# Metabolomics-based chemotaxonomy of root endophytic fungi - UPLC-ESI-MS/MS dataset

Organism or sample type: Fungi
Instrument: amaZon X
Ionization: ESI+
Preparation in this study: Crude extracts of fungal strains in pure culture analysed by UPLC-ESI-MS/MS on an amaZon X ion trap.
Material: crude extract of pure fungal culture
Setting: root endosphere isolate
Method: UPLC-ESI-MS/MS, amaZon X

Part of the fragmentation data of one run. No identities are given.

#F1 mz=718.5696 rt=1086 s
# MAJOR (> 30 %)
577.4761 578.4472
# MODERATE (5–30 %)
575.5973 577.7278
# MINOR (≤ 5 %)
576.5540

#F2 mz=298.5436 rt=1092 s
# MAJOR (> 30 %)
279.2144 280.1421
# MODERATE (5–30 %)
126.9595 153.0345 179.9815 181.1053 186.2119 191.1781 198.9836 199.8831 213.9518 219.2593 261.1367 262.1782 275.9512 278.7849 286.0842 293.9844

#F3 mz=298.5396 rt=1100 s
# MAJOR (> 30 %)
179.9904 199.9299 250.9167 261.1686 273.7534 278.9064 279.2156 279.8647 280.2193
# MODERATE (5–30 %)
197.8530 238.9147 240.1670 242.0391 254.1082 263.1786 275.7094 283.8967 288.8660

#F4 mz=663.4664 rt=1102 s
# MAJOR (> 30 %)
543.3301 551.2998 607.3115
# MODERATE (5–30 %)
495.2849 496.2348 544.3181 545.3202 549.3044 552.2845 608.3450 634.4838
# MINOR (≤ 5 %)
336.1566 499.2954 583.4036 632.2230 645.2609 647.3519 650.0526

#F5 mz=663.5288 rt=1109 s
# MAJOR (> 30 %)
543.3629 544.2910 551.2532 607.3415
# MODERATE (5–30 %)
495.2042 496.2635 545.2544 549.1624 552.2761 583.3998 608.2834 618.5292 639.3323 647.3780
# MINOR (≤ 5 %)
337.0666 632.9351 641.5630 648.3539

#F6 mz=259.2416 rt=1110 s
# MAJOR (> 30 %)
234.8817 235.8167 236.7662 239.8582
# MODERATE (5–30 %)
187.0387 200.2289 214.9206 217.0730 230.8331 238.7478 238.9933 239.2465 241.0603 241.8040 242.0009 242.7521 243.0525 254.8345

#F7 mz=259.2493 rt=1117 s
# MAJOR (> 30 %)
187.1264 215.0783 216.9526 233.8342 234.8555 235.8011 236.9301 240.1534 241.8122
# MODERATE (5–30 %)
100.1207 199.8703 221.0572 226.1780 231.0234 238.9617 240.7760 254.7136 256.2181

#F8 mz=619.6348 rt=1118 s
# MAJOR (> 30 %)
499.3253
# MODERATE (5–30 %)
451.1444 500.3181 539.3066 572.6542 574.5957 575.0190
# MINOR (≤ 5 %)
361.7701 500.5260 540.2561 555.1156 558.9178 573.5640 582.9357 596.2971 600.8387 604.7445 610.5807

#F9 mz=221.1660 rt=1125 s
# MAJOR (> 30 %)
111.0252 121.9994 123.0460 167.8040 172.8968 176.9281 191.0887 193.1387 200.8968 201.8258
# MODERATE (5–30 %)
163.0219 165.1784 177.9271 178.8972 199.9196 201.9921 202.9904 217.9904

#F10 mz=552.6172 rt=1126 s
# MAJOR (> 30 %)
361.8489
# MODERATE (5–30 %)
451.8008 473.3647 490.4994 491.1052 492.0754 492.6574 493.7520 494.3255 495.3990 496.1935 507.9815 514.8960 520.9629 522.7104 523.2646 523.5695 529.2327

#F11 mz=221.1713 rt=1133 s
# MAJOR (> 30 %)
111.0417 122.0273 163.0253 173.1467 175.0839 176.9553 177.9073 192.9874 201.0257 203.9107 219.0238
# MODERATE (5–30 %)
132.0216 165.0840 178.8338 197.0206 199.9279 202.9661

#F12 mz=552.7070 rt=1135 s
# MAJOR (> 30 %)
361.8432 492.5522 533.9393
# MODERATE (5–30 %)
473.2143 473.9858 491.1012 491.5077 493.6043 493.9721 498.3864 509.1130 517.1168 522.1106 522.9971 523.5115 523.8461 529.0089 534.9518

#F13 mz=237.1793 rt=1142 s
# MAJOR (> 30 %)
192.9857 219.0308
# MODERATE (5–30 %)
153.0560 159.0447 207.0179 211.8618 217.0170 217.9998
# MINOR (≤ 5 %)
137.1347 144.9063 149.0937 173.1377 189.9908 190.9005 193.9601 195.8034 234.9146

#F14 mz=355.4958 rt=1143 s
# MAJOR (> 30 %)
216.0220 217.0380 227.0845 250.0862 264.1085 290.8967 304.9596 305.8032 309.9113 313.7720 325.9399 335.9058 337.0063 337.3796 337.8686 341.9089 353.8711
# MODERATE (5–30 %)
287.9279

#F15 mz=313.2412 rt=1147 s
# MAJOR (> 30 %)
121.1090 123.1447 125.0804 137.1698 165.0659 201.0320 238.9386 257.1809 265.2719 293.2133 295.2015 296.1780 299.8344
# MODERATE (5–30 %)
131.1151 150.8966 153.0844 155.0535 173.1151

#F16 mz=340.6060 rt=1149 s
# MAJOR (> 30 %)
121.0527 130.8658 175.0739 177.1781 213.2670 223.0216 249.1154 265.3325 280.1278 281.9593 285.2567 294.8482 297.0405 297.7812 317.8030 318.1275 322.0777
# MODERATE (5–30 %)
185.2404

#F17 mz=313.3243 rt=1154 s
# MAJOR (> 30 %)
109.1352 111.1465 123.0860 126.0842 131.1140 135.0535 139.1156 163.0219 185.9591 251.2406 253.0533 257.0670 257.2815 265.0847 265.9993 267.0845 292.7407 293.2040

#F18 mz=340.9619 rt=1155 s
# MAJOR (> 30 %)
111.0157 147.1157 163.1065 179.9290 231.1941 234.1299 247.2357 265.3110 283.1835 285.2895 299.1471 303.1501 323.1744
# MODERATE (5–30 %)
197.0022 215.2101 245.2343 308.9598 324.0726

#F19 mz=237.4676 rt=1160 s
# MAJOR (> 30 %)
218.9593 219.1745
# MODERATE (5–30 %)
134.9598 149.0219 160.9910 164.9277 185.0213 190.9774 192.9861 218.0455
# MINOR (≤ 5 %)
193.9858 201.1730 206.1779 207.8345 208.0269 210.8026

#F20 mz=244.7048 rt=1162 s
# MAJOR (> 30 %)
172.9426 215.1042
# MODERATE (5–30 %)
120.0526 130.8970 131.9594 147.0829 167.0846 187.0531 199.1776 201.0933 203.8969 217.1125 221.7444 226.0530 227.1778 228.7722 229.1794 233.8032
